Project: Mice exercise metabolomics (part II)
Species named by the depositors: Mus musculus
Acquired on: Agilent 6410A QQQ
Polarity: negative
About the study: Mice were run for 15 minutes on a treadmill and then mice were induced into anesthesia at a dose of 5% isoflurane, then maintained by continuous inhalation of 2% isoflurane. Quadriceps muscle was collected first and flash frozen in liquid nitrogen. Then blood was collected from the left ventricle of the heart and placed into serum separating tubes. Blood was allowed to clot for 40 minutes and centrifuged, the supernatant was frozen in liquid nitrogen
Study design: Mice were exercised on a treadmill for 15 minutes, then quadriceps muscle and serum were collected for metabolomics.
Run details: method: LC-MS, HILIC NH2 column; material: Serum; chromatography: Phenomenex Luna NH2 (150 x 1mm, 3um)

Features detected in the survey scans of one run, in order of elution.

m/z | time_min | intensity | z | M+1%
414.879 | 21.14 | 7.8e2 | - | -
997.009 | 21.14 | 7.4e2 | - | -
395.866 | 21.14 | 6.5e2 | - | -
366.890 | 21.16 | 1.8e3 | - | -
311.913 | 21.16 | 1.6e3 | - | -
214.918 | 21.16 | 1.5e3 | - | -
211.933 | 21.16 | 9.1e2 | - | -
260.919 | 21.16 | 8.9e2 | - | -
219.845 | 21.16 | 8.9e2 | - | -
116.963 | 21.16 | 8.5e2 | - | -
156.950 | 21.16 | 7.8e2 | - | -
174.065 | 21.16 | 7.4e2 | - | -
195.813 | 21.17 | 2.0e3 | - | -
197.809 | 21.17 | 1.8e3 | - | -
173.959 | 21.17 | 1.7e3 | - | -
257.821 | 21.17 | 1.3e3 | - | -
311.908 | 21.17 | 1.3e3 | - | -
518.848 | 21.17 | 8.3e2 | - | -
157.124 | 21.19 | 1.4e3 | - | -
343.997 | 21.19 | 6.8e2 | - | -
143.110 | 21.21 | 1.0e3 | - | -
268.903 | 21.22 | 7.0e2 | - | -
195.839 | 21.31 | 1.4e3 | - | -
194.935 | 21.31 | 1.3e3 | - | -
176.070 | 21.31 | 1.2e3 | - | -
380.910 | 21.37 | 7.3e2 | - | -
186.978 | 21.37 | 7.1e2 | - | -
259.820 | 21.37 | 6.6e2 | - | -
255.826 | 21.39 | 1.5e3 | - | -
311.914 | 21.41 | 1.7e3 | - | -
474.844 | 21.41 | 1.7e3 | - | -
194.911 | 21.41 | 1.5e3 | - | -
249.039 | 21.41 | 1.5e3 | - | -
440.878 | 21.41 | 1.3e3 | - | -
366.891 | 21.42 | 1.4e3 | - | -
489.280 | 21.42 | 1.0e3 | - | -
414.876 | 21.42 | 9.1e2 | - | -
501.268 | 21.42 | 7.1e2 | - | -
370.872 | 21.44 | 8.5e2 | - | -
461.272 | 21.44 | 8.5e2 | - | -
578.820 | 21.44 | 8.1e2 | - | -
329.927 | 21.44 | 7.6e2 | - | -
173.960 | 21.46 | 2.0e3 | - | -
297.827 | 21.46 | 2.0e3 | - | -
487.285 | 21.46 | 1.9e3 | - | -
503.278 | 21.46 | 1.3e3 | - | -
331.920 | 21.46 | 9.3e2 | - | -
442.872 | 21.46 | 8.8e2 | - | -
318.891 | 21.46 | 7.4e2 | - | -
115.080 | 21.47 | 1.1e3 | - | -
261.062 | 21.47 | 9.8e2 | - | -
285.103 | 21.47 | 8.7e2 | - | -
268.903 | 21.47 | 7.6e2 | - | -
395.872 | 21.47 | 7.5e2 | - | -
325.022 | 21.47 | 7.3e2 | - | -
171.142 | 21.49 | 9.0e2 | - | -
398.867 | 21.49 | 7.4e2 | - | -
209.070 | 21.49 | 6.8e2 | - | -
880.022 | 21.49 | 6.8e2 | - | -
209.936 | 21.51 | 1.8e3 | - | -
195.814 | 21.51 | 1.7e3 | - | -
259.923 | 21.51 | 1.6e3 | - | -
257.823 | 21.51 | 1.6e3 | - | -
249.043 | 21.51 | 1.2e3 | - | -
276.934 | 21.51 | 1.0e3 | - | -
199.809 | 21.51 | 9.9e2 | - | -
208.075 | 21.51 | 8.6e2 | - | -
283.269 | 21.52 | 1.6e3 | - | -
338.900 | 21.52 | 1.2e3 | - | -
313.912 | 21.54 | 1.3e3 | - | -
442.870 | 21.54 | 8.6e2 | - | -
115.077 | 21.54 | 8.4e2 | - | -
152.941 | 21.56 | 7.0e2 | - | -
162.842 | 21.57 | 1.8e3 | - | -
219.850 | 21.57 | 1.0e3 | - | -
310.902 | 21.59 | 2.0e3 | - | -
156.948 | 21.59 | 8.8e2 | - | -
352.857 | 21.59 | 7.9e2 | - | -
157.126 | 21.61 | 1.7e3 | - | -
191.025 | 21.61 | 1.1e3 | - | -
397.868 | 21.61 | 9.8e2 | - | -
290.910 | 21.61 | 9.5e2 | - | -
477.264 | 21.61 | 9.0e2 | 1 | 29
366.887 | 21.64 | 1.4e3 | - | -
395.870 | 21.64 | 7.1e2 | - | -
209.065 | 21.64 | 6.7e2 | - | -
503.278 | 21.66 | 1.3e3 | - | -
261.057 | 21.66 | 8.3e2 | - | -
209.071 | 21.66 | 6.7e2 | - | -
209.935 | 21.67 | 1.9e3 | - | -
196.906 | 21.67 | 1.5e3 | - | -
155.950 | 21.67 | 1.2e3 | - | -
268.908 | 21.67 | 1.1e3 | - | -
365.894 | 21.67 | 7.3e2 | - | -
283.265 | 21.69 | 1.3e3 | - | -
199.807 | 21.69 | 1.1e3 | - | -
398.866 | 21.69 | 8.5e2 | - | -
294.895 | 21.69 | 7.5e2 | - | -
116.965 | 21.69 | 7.0e2 | - | -
193.057 | 21.69 | 6.9e2 | - | -
248.973 | 21.71 | 1.4e3 | - | -
176.050 | 21.71 | 1.2e3 | - | -
289.914 | 21.71 | 1.1e3 | - | -
318.892 | 21.71 | 8.8e2 | - | -
299.824 | 21.72 | 1.2e3 | - | -
219.847 | 21.72 | 1.1e3 | - | -
261.063 | 21.72 | 8.5e2 | - | -
325.023 | 21.72 | 7.4e2 | - | -
293.892 | 21.72 | 7.3e2 | - | -
337.901 | 21.74 | 2.0e3 | - | -
255.824 | 21.76 | 1.7e3 | - | -
313.912 | 21.76 | 1.3e3 | - | -
433.296 | 21.76 | 9.2e2 | - | -
248.978 | 21.77 | 1.2e3 | - | -
285.101 | 21.77 | 7.5e2 | - | -
194.915 | 21.79 | 1.2e3 | - | -
193.061 | 21.79 | 9.1e2 | - | -
290.912 | 21.79 | 8.7e2 | - | -
115.082 | 21.79 | 7.5e2 | - | -
505.274 | 21.79 | 6.9e2 | - | -
255.827 | 21.81 | 1.6e3 | - | -
221.846 | 21.81 | 8.4e2 | - | -
518.850 | 21.81 | 8.1e2 | - | -
333.802 | 21.81 | 6.9e2 | - | -
177.043 | 21.81 | 6.8e2 | - | -
199.811 | 21.86 | 1.0e3 | - | -
143.110 | 21.86 | 8.8e2 | - | -
329.925 | 21.86 | 8.6e2 | - | -
198.959 | 21.89 | 1.2e3 | - | -
134.898 | 21.89 | 9.4e2 | - | -
261.058 | 21.91 | 1.1e3 | - | -
534.812 | 21.91 | 6.5e2 | - | -
115.079 | 21.94 | 9.6e2 | - | -
477.269 | 21.94 | 7.5e2 | - | -
141.021 | 21.94 | 7.2e2 | - | -
209.068 | 21.94 | 6.7e2 | - | -
257.823 | 21.96 | 1.5e3 | - | -
299.825 | 21.99 | 9.3e2 | - | -
211.934 | 22.01 | 6.9e2 | - | -
196.908 | 22.02 | 1.5e3 | - | -
352.863 | 22.02 | 9.8e2 | - | -
230.920 | 22.02 | 7.5e2 | - | -
274.884 | 22.06 | 1.1e3 | - | -
255.826 | 22.07 | 1.4e3 | - | -
501.270 | 22.07 | 7.0e2 | - | -
121.032 | 22.07 | 6.9e2 | - | -
160.847 | 22.09 | 1.8e3 | - | -
194.910 | 22.09 | 1.4e3 | - | -
156.950 | 22.11 | 9.2e2 | - | -
197.812 | 22.12 | 2.0e3 | - | -
276.936 | 22.12 | 1.2e3 | - | -
260.922 | 22.12 | 1.1e3 | - | -
209.069 | 22.12 | 7.2e2 | - | -
293.894 | 22.12 | 6.8e2 | - | -
214.920 | 22.14 | 1.7e3 | - | -
311.914 | 22.14 | 1.4e3 | - | -
534.815 | 22.14 | 8.2e2 | - | -
433.299 | 22.14 | 7.8e2 | - | -
191.023 | 22.16 | 1.1e3 | - | -
350.861 | 22.16 | 7.6e2 | - | -
332.920 | 22.17 | 1.3e3 | - | -
115.081 | 22.17 | 7.7e2 | - | -
325.021 | 22.17 | 7.7e2 | - | -
299.823 | 22.21 | 1.4e3 | - | -
318.892 | 22.21 | 9.0e2 | - | -
439.878 | 22.21 | 8.3e2 | - | -
274.883 | 22.22 | 1.1e3 | - | -
248.974 | 22.22 | 1.1e3 | - | -
518.854 | 22.22 | 1.0e3 | - | -
414.879 | 22.22 | 1.0e3 | - | -
59.017 | 22.22 | 8.8e2 | - | -
272.888 | 22.24 | 1.8e3 | - | -
366.891 | 22.24 | 1.6e3 | - | -
314.909 | 22.26 | 2.0e3 | - | -
257.826 | 22.26 | 1.4e3 | - | -
372.975 | 22.26 | 9.4e2 | - | -
219.852 | 22.26 | 8.5e2 | - | -
476.846 | 22.26 | 8.4e2 | - | -
705.994 | 22.26 | 8.0e2 | - | -
143.115 | 22.26 | 7.4e2 | - | -
164.843 | 22.26 | 7.2e2 | - | -
311.910 | 22.27 | 1.3e3 | - | -
331.921 | 22.27 | 1.0e3 | - | -
212.934 | 22.27 | 7.1e2 | - | -
152.940 | 22.27 | 6.5e2 | - | -
195.818 | 22.29 | 1.5e3 | - | -
260.926 | 22.29 | 1.1e3 | - | -
313.915 | 22.29 | 1.1e3 | - | -
186.982 | 22.29 | 7.4e2 | - | -
214.915 | 22.31 | 1.9e3 | - | -
115.080 | 22.31 | 1.0e3 | - | -
325.026 | 22.31 | 6.8e2 | - | -
333.802 | 22.31 | 6.6e2 | - | -
176.048 | 22.32 | 1.3e3 | - | -
171.144 | 22.32 | 7.0e2 | - | -
477.268 | 22.34 | 8.2e2 | - | -
174.959 | 22.36 | 2.0e3 | - | -
197.810 | 22.36 | 1.8e3 | - | -
257.821 | 22.36 | 1.1e3 | - | -
318.888 | 22.36 | 8.2e2 | - | -
352.860 | 22.36 | 7.5e2 | - | -
276.934 | 22.39 | 1.4e3 | - | -
174.962 | 22.44 | 1.7e3 | - | -
156.951 | 22.44 | 1.4e3 | - | -
313.914 | 22.44 | 1.3e3 | - | -
314.912 | 22.46 | 1.9e3 | - | -
268.906 | 22.46 | 8.7e2 | - | -
372.977 | 22.46 | 8.6e2 | - | -
194.941 | 22.46 | 7.9e2 | - | -
318.892 | 22.46 | 7.2e2 | - | -
197.814 | 22.47 | 1.6e3 | - | -
162.845 | 22.47 | 1.4e3 | - | -
248.976 | 22.47 | 1.4e3 | - | -
143.111 | 22.47 | 1.0e3 | - | -
350.864 | 22.47 | 7.6e2 | - | -
337.902 | 22.49 | 2.1e3 | - | -
276.938 | 22.49 | 1.1e3 | - | -
331.921 | 22.49 | 9.9e2 | - | -
208.075 | 22.49 | 9.6e2 | - | -
293.895 | 22.49 | 7.2e2 | - | -
214.920 | 22.51 | 1.5e3 | - | -
289.914 | 22.51 | 1.2e3 | - | -
257.821 | 22.52 | 1.3e3 | - | -
475.845 | 22.52 | 1.1e3 | - | -
329.926 | 22.52 | 9.1e2 | - | -
209.938 | 22.54 | 1.8e3 | - | -
372.972 | 22.54 | 8.0e2 | - | -
534.809 | 22.54 | 7.8e2 | - | -
297.825 | 22.56 | 1.3e3 | - | -
272.887 | 22.57 | 1.9e3 | - | -
332.919 | 22.57 | 1.7e3 | - | -
487.288 | 22.57 | 1.2e3 | - | -
352.861 | 22.57 | 1.0e3 | - | -
398.869 | 22.57 | 9.4e2 | - | -
257.928 | 22.59 | 2.1e3 | - | -
487.283 | 22.59 | 1.3e3 | - | -
143.114 | 22.59 | 8.7e2 | - | -
489.282 | 22.59 | 7.4e2 | - | -
193.060 | 22.59 | 7.4e2 | - | -
261.061 | 22.61 | 1.0e3 | - | -
518.852 | 22.62 | 1.0e3 | - | -
256.241 | 22.64 | 6.8e2 | - | -
160.844 | 22.66 | 1.4e3 | - | -
442.871 | 22.66 | 9.7e2 | - | -
134.898 | 22.66 | 8.0e2 | - | -
294.897 | 22.66 | 7.3e2 | - | -
334.150 | 22.66 | 6.8e2 | - | -
171.145 | 22.66 | 6.8e2 | - | -
350.867 | 22.66 | 6.6e2 | - | -
260.922 | 22.67 | 1.2e3 | - | -
414.877 | 22.67 | 1.0e3 | - | -
329.925 | 22.67 | 9.8e2 | - | -
880.021 | 22.67 | 9.5e2 | - | -
191.022 | 22.67 | 8.9e2 | - | -
174.062 | 22.67 | 8.6e2 | - | -
268.903 | 22.67 | 8.1e2 | - | -
212.931 | 22.67 | 7.3e2 | - | -
289.911 | 22.71 | 1.1e3 | - | -
219.849 | 22.72 | 8.6e2 | - | -
157.127 | 22.74 | 1.4e3 | - | -
397.868 | 22.74 | 1.2e3 | - | -
155.952 | 22.74 | 1.1e3 | - | -
116.963 | 22.74 | 8.9e2 | - | -
212.938 | 22.74 | 8.1e2 | - | -
412.829 | 22.74 | 6.8e2 | - | -
162.843 | 22.76 | 1.4e3 | - | -
257.823 | 22.76 | 1.4e3 | - | -
156.948 | 22.77 | 9.3e2 | - | -
186.978 | 22.77 | 6.9e2 | - | -
439.880 | 22.79 | 8.2e2 | - | -
283.267 | 22.81 | 1.6e3 | - | -
230.920 | 22.81 | 1.1e3 | - | -
380.907 | 22.81 | 1.0e3 | - | -
152.942 | 22.81 | 7.3e2 | - | -
211.932 | 22.81 | 6.9e2 | - | -
155.950 | 22.82 | 1.3e3 | - | -
196.907 | 22.82 | 1.2e3 | - | -
274.888 | 22.82 | 1.0e3 | - | -
293.897 | 22.82 | 7.3e2 | - | -
395.871 | 22.84 | 1.1e3 | - | -
276.935 | 22.86 | 1.3e3 | - | -
193.057 | 22.87 | 7.0e2 | - | -
194.913 | 22.91 | 1.2e3 | - | -
310.910 | 22.92 | 1.8e3 | - | -
197.811 | 22.92 | 1.7e3 | - | -
489.282 | 22.92 | 6.6e2 | - | -
289.913 | 22.94 | 9.6e2 | - | -
171.145 | 22.94 | 6.7e2 | - | -
194.909 | 22.99 | 1.2e3 | - | -
285.102 | 22.99 | 1.0e3 | - | -
219.848 | 22.99 | 7.8e2 | - | -
171.141 | 22.99 | 7.7e2 | - | -
199.809 | 23.01 | 8.9e2 | - | -
350.867 | 23.01 | 6.7e2 | - | -
297.825 | 23.02 | 1.5e3 | - | -
198.957 | 23.02 | 1.5e3 | - | -
334.150 | 23.02 | 7.4e2 | - | -
214.919 | 23.06 | 1.7e3 | - | -
414.879 | 23.06 | 1.1e3 | - | -
372.976 | 23.06 | 1.0e3 | - | -
293.895 | 23.06 | 7.2e2 | - | -
196.909 | 23.07 | 1.3e3 | - | -
255.828 | 23.07 | 1.2e3 | - | -
221.850 | 23.07 | 7.1e2 | - | -
503.279 | 23.09 | 8.2e2 | - | -
211.937 | 23.09 | 6.7e2 | - | -
500.840 | 23.11 | 7.6e2 | - | -
272.886 | 23.12 | 1.8e3 | - | -
176.048 | 23.12 | 1.4e3 | - | -
395.874 | 23.12 | 8.1e2 | - | -
193.057 | 23.12 | 7.4e2 | - | -
160.847 | 23.14 | 1.3e3 | - | -
274.885 | 23.14 | 1.2e3 | - | -
199.810 | 23.14 | 1.1e3 | - | -
191.022 | 23.14 | 8.6e2 | - | -
199.807 | 23.16 | 9.2e2 | - | -
439.876 | 23.17 | 9.0e2 | - | -
276.936 | 23.19 | 1.2e3 | - | -
290.906 | 23.19 | 1.2e3 | - | -
456.834 | 23.19 | 8.7e2 | - | -
177.043 | 23.19 | 7.1e2 | - | -
221.845 | 23.19 | 6.7e2 | - | -
255.824 | 23.21 | 1.3e3 | - | -
487.281 | 23.21 | 1.2e3 | - | -
156.947 | 23.21 | 1.1e3 | - | -
115.080 | 23.21 | 8.5e2 | - | -
855.978 | 23.21 | 6.5e2 | - | -
249.042 | 23.22 | 1.5e3 | - | -
261.062 | 23.22 | 1.2e3 | - | -
276.932 | 23.24 | 1.5e3 | - | -
196.905 | 23.24 | 1.4e3 | - | -
157.125 | 23.26 | 1.4e3 | - | -
256.237 | 23.26 | 6.9e2 | - | -
487.287 | 23.27 | 1.2e3 | - | -
214.916 | 23.29 | 1.8e3 | - | -
116.964 | 23.29 | 9.5e2 | - | -
285.101 | 23.29 | 8.9e2 | - | -
155.951 | 23.31 | 1.3e3 | - | -
398.865 | 23.31 | 9.9e2 | - | -
439.880 | 23.31 | 9.8e2 | - | -
370.878 | 23.31 | 8.7e2 | - | -
249.039 | 23.32 | 1.5e3 | - | -
260.922 | 23.32 | 1.4e3 | - | -
329.922 | 23.32 | 8.6e2 | - | -
59.016 | 23.32 | 7.4e2 | - | -
517.854 | 23.34 | 7.0e2 | - | -
162.841 | 23.37 | 1.3e3 | - | -
534.811 | 23.37 | 1.2e3 | 1 | 41
395.870 | 23.39 | 1.2e3 | - | -
208.074 | 23.41 | 9.4e2 | - | -
442.872 | 23.41 | 9.4e2 | - | -
365.889 | 23.41 | 6.8e2 | - | -
248.978 | 23.44 | 1.1e3 | - | -
290.910 | 23.44 | 9.5e2 | - | -
274.883 | 23.46 | 1.4e3 | - | -
199.808 | 23.46 | 9.1e2 | - | -
276.936 | 23.47 | 1.3e3 | - | -
318.893 | 23.47 | 8.0e2 | - | -
152.940 | 23.47 | 7.2e2 | - | -
293.893 | 23.47 | 7.0e2 | - | -
197.812 | 23.49 | 1.6e3 | - | -
294.893 | 23.49 | 7.8e2 | - | -
297.827 | 23.51 | 1.3e3 | - | -
456.832 | 23.51 | 9.8e2 | 1 | 36
191.024 | 23.51 | 9.6e2 | - | -
477.264 | 23.51 | 7.9e2 | - | -
311.911 | 23.52 | 1.7e3 | - | -
338.900 | 23.52 | 1.7e3 | - | -
331.921 | 23.52 | 1.1e3 | - | -
476.840 | 23.52 | 8.4e2 | - | -
503.278 | 23.54 | 8.4e2 | - | -
186.976 | 23.54 | 7.5e2 | - | -
176.050 | 23.56 | 1.5e3 | - | -
442.866 | 23.56 | 9.5e2 | - | -
259.923 | 23.57 | 1.7e3 | - | -
276.930 | 23.57 | 1.2e3 | - | -
329.927 | 23.57 | 1.0e3 | - | -
116.965 | 23.57 | 9.7e2 | - | -
350.862 | 23.57 | 7.0e2 | - | -
259.925 | 23.59 | 1.5e3 | - | -
299.825 | 23.59 | 1.2e3 | - | -
209.935 | 23.61 | 1.5e3 | - | -
196.904 | 23.61 | 1.4e3 | - | -
197.809 | 23.62 | 2.0e3 | - | -
257.821 | 23.62 | 1.1e3 | - | -
195.816 | 23.64 | 1.5e3 | - | -
186.974 | 23.64 | 8.4e2 | - | -
174.059 | 23.66 | 6.8e2 | - | -
366.892 | 23.67 | 1.5e3 | - | -
397.867 | 23.69 | 1.5e3 | - | -
299.821 | 23.69 | 1.2e3 | - | -
248.974 | 23.69 | 1.1e3 | - | -
329.923 | 23.72 | 8.2e2 | - | -
193.056 | 23.72 | 7.0e2 | - | -
198.959 | 23.74 | 1.2e3 | - | -
211.936 | 23.74 | 8.6e2 | - | -
249.042 | 23.76 | 1.3e3 | - | -
191.026 | 23.76 | 9.1e2 | - | -
116.965 | 23.76 | 7.7e2 | - | -
299.826 | 23.77 | 9.6e2 | - | -
